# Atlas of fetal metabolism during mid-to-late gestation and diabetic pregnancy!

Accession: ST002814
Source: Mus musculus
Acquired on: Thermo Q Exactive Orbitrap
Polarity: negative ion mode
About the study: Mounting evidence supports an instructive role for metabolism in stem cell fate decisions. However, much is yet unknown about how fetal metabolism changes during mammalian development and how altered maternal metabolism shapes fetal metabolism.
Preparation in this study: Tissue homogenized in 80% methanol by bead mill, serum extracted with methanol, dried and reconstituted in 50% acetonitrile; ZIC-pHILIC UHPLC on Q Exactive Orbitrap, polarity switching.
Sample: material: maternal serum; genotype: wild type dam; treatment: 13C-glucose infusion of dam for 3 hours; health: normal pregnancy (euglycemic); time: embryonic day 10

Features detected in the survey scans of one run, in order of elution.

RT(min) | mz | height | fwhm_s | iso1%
12.10 | 285.0147 | 1.4e4 | 13 | -
12.10 | 234.9123 | 1.4e4 | 60 | -
12.10 | 344.0618 | 1.4e4 | 17 | -
12.10 | 157.0967 | 1.3e4 | 27 | -
12.10 | 141.0654 | 1.3e4 | 20 | -
12.10 | 208.9332 | 1.3e4 | 20 | -
12.10 | 195.0497 | 1.2e4 | 63 | -
12.16 | 269.0720 | 7.5e4 | 27 | -
12.16 | 345.0581 | 6.6e4 | 24 | -
12.16 | 272.8821 | 5.4e4 | 52 | -
12.16 | 306.0752 | 4.7e4 | 164 | -
12.16 | 447.0057 | 4.0e4 | 24 | -
12.16 | 118.0493 | 3.4e4 | 34 | -
12.16 | 349.0298 | 2.7e4 | 20 | -
12.16 | 327.0483 | 2.3e4 | 17 | -
12.16 | 249.1484 | 2.2e4 | 334 | -
12.16 | 301.0642 | 1.6e4 | 24 | -
12.16 | 428.9946 | 1.5e4 | 20 | -
12.16 | 316.8880 | 1.5e4 | 80 | -
12.16 | 237.0902 | 1.3e4 | 300 | -
12.16 | 293.0777 | 1.3e4 | 14 | -
12.16 | 379.0408 | 1.2e4 | 24 | -
12.16 | 139.0054 | 1.1e4 | 38 | -
12.21 | 145.0755 | 3.5e4 | 20 | -
12.21 | 466.9987 | 2.4e4 | 31 | -
12.21 | 389.0220 | 2.3e4 | 27 | -
12.21 | 307.0277 | 1.9e4 | 31 | -
12.21 | 546.9648 | 1.2e4 | 27 | -
12.27 | 488.9803 | 1.2e4 | 14 | -
12.33 | 260.9167 | 1.3e4 | 120 | -
12.38 | 182.8986 | 7.8e4 | 20 | -
12.38 | 184.8946 | 2.5e4 | 20 | -
12.38 | 200.9495 | 1.3e4 | 145 | -
12.38 | 290.0281 | 1.3e4 | 17 | -
12.38 | 278.9273 | 1.3e4 | 159 | -
12.38 | 272.9910 | 1.1e4 | 17 | -
12.44 | 94.9914 | 9.1e4 | 76 | -
12.44 | 341.1901 | 6.1e4 | 20 | 16
12.44 | 363.1725 | 1.5e4 | 14 | -
12.44 | 169.0851 | 1.1e4 | 20 | -
12.50 | 182.9544 | 8.5e4 | 54 | -
12.50 | 391.0386 | 1.1e4 | 23 | -
12.55 | 293.0620 | 1.5e5 | 30 | 8
12.55 | 182.9345 | 1.1e5 | 51 | -
12.55 | 183.0290 | 8.5e4 | 17 | -
12.55 | 182.9873 | 8.4e4 | 34 | -
12.55 | 451.0411 | 4.2e4 | 30 | -
12.55 | 173.0435 | 3.7e4 | 17 | -
12.55 | 184.9311 | 3.3e4 | 51 | -
12.55 | 173.1089 | 2.8e4 | 23 | -
12.55 | 251.0515 | 2.4e4 | 27 | -
12.55 | 94.9689 | 1.9e4 | 79 | -
12.55 | 173.1128 | 1.5e4 | 20 | -
12.55 | 485.0234 | 1.5e4 | 27 | -
12.55 | 273.0596 | 1.5e4 | 30 | -
12.55 | 236.0807 | 1.4e4 | 27 | -
12.55 | 280.0708 | 1.2e4 | 27 | -
12.55 | 309.0358 | 1.2e4 | 27 | -
12.55 | 371.0387 | 1.1e4 | 23 | -
12.55 | 217.0145 | 1.1e4 | 81 | -
12.61 | 369.1962 | 5.4e5 | 23 | 19
12.61 | 347.2144 | 4.4e5 | 20 | 18
12.61 | 521.3250 | 2.4e5 | 17 | 31
12.61 | 271.0802 | 1.6e5 | 27 | -
12.61 | 391.1782 | 1.0e5 | 23 | 22
12.61 | 257.0855 | 8.9e4 | 30 | 11
12.61 | 543.3069 | 7.9e4 | 17 | 26
12.61 | 445.1910 | 7.0e4 | 23 | 18
12.61 | 373.0642 | 7.0e4 | 30 | 14
12.61 | 156.0762 | 5.9e4 | 23 | -
12.61 | 211.0587 | 5.8e4 | 30 | -
12.61 | 467.1727 | 4.7e4 | 23 | -
12.61 | 695.4364 | 4.7e4 | 13 | -
12.61 | 355.0537 | 4.4e4 | 30 | -
12.61 | 565.2887 | 4.3e4 | 17 | -
12.61 | 455.0126 | 3.2e4 | 33 | -
12.61 | 176.1130 | 3.2e4 | 23 | -
12.61 | 251.0929 | 2.8e4 | 27 | -
12.61 | 619.3016 | 2.7e4 | 17 | -
12.61 | 489.1546 | 2.4e4 | 23 | -
12.61 | 558.3011 | 2.2e4 | 17 | -
12.61 | 395.0458 | 2.1e4 | 30 | -
12.61 | 717.4179 | 2.0e4 | 13 | -
12.61 | 407.1516 | 1.8e4 | 17 | -
12.61 | 321.0836 | 1.7e4 | 23 | -
12.61 | 580.2829 | 1.5e4 | 17 | -
12.61 | 453.0297 | 1.4e4 | 27 | -
12.61 | 329.0701 | 1.4e4 | 20 | -
12.61 | 435.1674 | 1.3e4 | 17 | -
12.61 | 450.0447 | 1.3e4 | 23 | -
12.61 | 587.2705 | 1.2e4 | 13 | -
12.61 | 169.0855 | 1.2e4 | 65 | -
12.61 | 433.0304 | 1.0e4 | 17 | -
12.67 | 174.1004 | 1.1e5 | 23 | -
12.67 | 384.1905 | 1.0e5 | 30 | 18
12.67 | 178.0582 | 9.8e4 | 30 | 10
12.67 | 173.1269 | 7.6e4 | 20 | -
12.67 | 173.0412 | 5.1e4 | 16 | -
12.67 | 173.0964 | 4.3e4 | 20 | -
12.67 | 385.1703 | 3.6e4 | 23 | -
12.67 | 475.1597 | 3.1e4 | 23 | -
12.67 | 377.0355 | 2.8e4 | 30 | -
12.67 | 295.0413 | 2.5e4 | 30 | -
12.67 | 173.0926 | 2.3e4 | 23 | -
12.67 | 347.0678 | 2.1e4 | 23 | -
12.67 | 476.9941 | 2.0e4 | 30 | -
12.67 | 372.0678 | 1.8e4 | 23 | -
12.67 | 317.0231 | 1.7e4 | 27 | -
12.67 | 503.1391 | 1.7e4 | 23 | -
12.67 | 249.0240 | 1.6e4 | 13 | -
12.67 | 354.0574 | 1.0e4 | 17 | -
12.72 | 235.0775 | 1.4e5 | 30 | -
12.72 | 279.0674 | 9.4e4 | 30 | -
12.72 | 301.0493 | 6.2e4 | 33 | -
12.72 | 362.1463 | 3.9e4 | 30 | -
12.72 | 182.9447 | 2.3e4 | 110 | -
12.72 | 104.9984 | 2.1e4 | 141 | -
12.72 | 173.1337 | 1.8e4 | 23 | -
12.72 | 173.1181 | 1.8e4 | 20 | -
12.72 | 407.0467 | 1.8e4 | 27 | -
12.72 | 337.0256 | 1.7e4 | 27 | -
12.72 | 417.0282 | 1.3e4 | 23 | -
12.72 | 172.0964 | 1.1e4 | 287 | -
12.77 | 182.9548 | 8.7e4 | 96 | -
12.77 | 173.0803 | 3.6e4 | 27 | -
12.77 | 182.9796 | 3.1e4 | 20 | -
12.77 | 182.9962 | 2.8e4 | 47 | -
12.77 | 182.9269 | 2.4e4 | 40 | -
12.83 | 182.9904 | 9.3e4 | 27 | -
12.83 | 443.3979 | 1.7e4 | 17 | -
12.83 | 379.9072 | 1.5e4 | 100 | -
12.89 | 887.3023 | 1.5e5 | 20 | 89
12.89 | 182.9546 | 9.0e4 | 175 | -
12.89 | 443.1473 | 2.6e4 | 17 | -
12.89 | 591.1988 | 2.3e4 | 17 | 96
12.89 | 354.5170 | 2.2e4 | 13 | -
12.89 | 898.2935 | 2.2e4 | 17 | 76
12.89 | 302.9268 | 2.1e4 | 103 | -
12.89 | 216.9634 | 1.2e4 | 45 | -
12.89 | 293.9959 | 1.1e4 | 121 | -
12.94 | 354.3164 | 2.3e4 | 14 | -
12.94 | 236.9090 | 1.3e4 | 128 | -
12.94 | 402.8853 | 1.2e4 | 60 | -
12.94 | 114.0180 | 1.1e4 | 60 | -
13.00 | 164.9823 | 4.8e4 | 93 | -
13.00 | 317.8724 | 4.6e4 | 21 | -
13.00 | 138.9859 | 4.2e4 | 117 | -
13.00 | 242.9600 | 3.1e4 | 96 | -
13.00 | 380.9039 | 2.6e4 | 110 | -
13.06 | 187.1185 | 3.8e5 | 21 | 7
13.06 | 112.9356 | 2.4e5 | 17 | -
13.06 | 276.9305 | 1.2e5 | 159 | -
13.06 | 182.9871 | 8.6e4 | 14 | -
13.06 | 209.1004 | 6.6e4 | 21 | -
13.06 | 196.9745 | 4.9e4 | 17 | -
13.06 | 280.9018 | 3.1e4 | 123 | -
13.06 | 160.9679 | 2.9e4 | 138 | -
13.06 | 163.9859 | 2.4e4 | 96 | -
13.06 | 199.9523 | 2.4e4 | 152 | -
13.06 | 360.8671 | 1.8e4 | 73 | -
13.06 | 307.0780 | 1.7e4 | 31 | -
13.06 | 241.9637 | 1.6e4 | 90 | -
13.06 | 249.0933 | 1.5e4 | 18 | -
13.06 | 285.0958 | 1.4e4 | 14 | -
13.06 | 221.9347 | 1.4e4 | 142 | -
13.06 | 491.9884 | 1.0e4 | 70 | -
13.11 | 198.9528 | 2.0e5 | 152 | -
13.11 | 197.9563 | 5.6e4 | 131 | -
13.11 | 257.9235 | 3.6e4 | 170 | -
13.11 | 259.9194 | 2.3e4 | 177 | -
13.11 | 260.9088 | 2.2e4 | 124 | -
13.11 | 143.9139 | 1.7e4 | 159 | -
13.11 | 191.0272 | 1.2e4 | 56 | -
13.11 | 301.9302 | 1.1e4 | 72 | -
13.17 | 183.0276 | 9.4e4 | 38 | -
13.17 | 275.9340 | 3.3e4 | 152 | -
13.17 | 264.9422 | 2.0e4 | 69 | -
13.17 | 337.8971 | 1.7e4 | 152 | -
13.17 | 378.8779 | 1.6e4 | 60 | -
13.17 | 300.9093 | 1.3e4 | 81 | -
13.17 | 410.0403 | 1.1e4 | 59 | -
13.17 | 279.9053 | 1.1e4 | 88 | -
13.23 | 94.9914 | 1.5e5 | 48 | -
13.23 | 258.9198 | 1.3e5 | 173 | -
13.23 | 297.9159 | 3.7e4 | 129 | -
13.23 | 260.9280 | 3.6e4 | 101 | -
13.23 | 351.0106 | 2.4e4 | 172 | -
13.23 | 335.9005 | 2.2e4 | 142 | -
13.23 | 440.8701 | 1.4e4 | 131 | -
13.23 | 137.9895 | 1.1e4 | 103 | -
13.29 | 220.9348 | 1.1e5 | 126 | -
13.29 | 320.8944 | 6.4e4 | 122 | -
13.29 | 219.9385 | 3.0e4 | 104 | -
13.29 | 360.8864 | 2.5e4 | 154 | -
13.29 | 234.9823 | 1.3e4 | 186 | -
13.29 | 282.9096 | 1.3e4 | 123 | -
13.29 | 288.9859 | 1.2e4 | 18 | -
13.35 | 298.9122 | 1.4e5 | 129 | 19
13.35 | 254.9804 | 7.3e4 | 21 | -
13.35 | 358.8786 | 3.2e4 | 116 | -
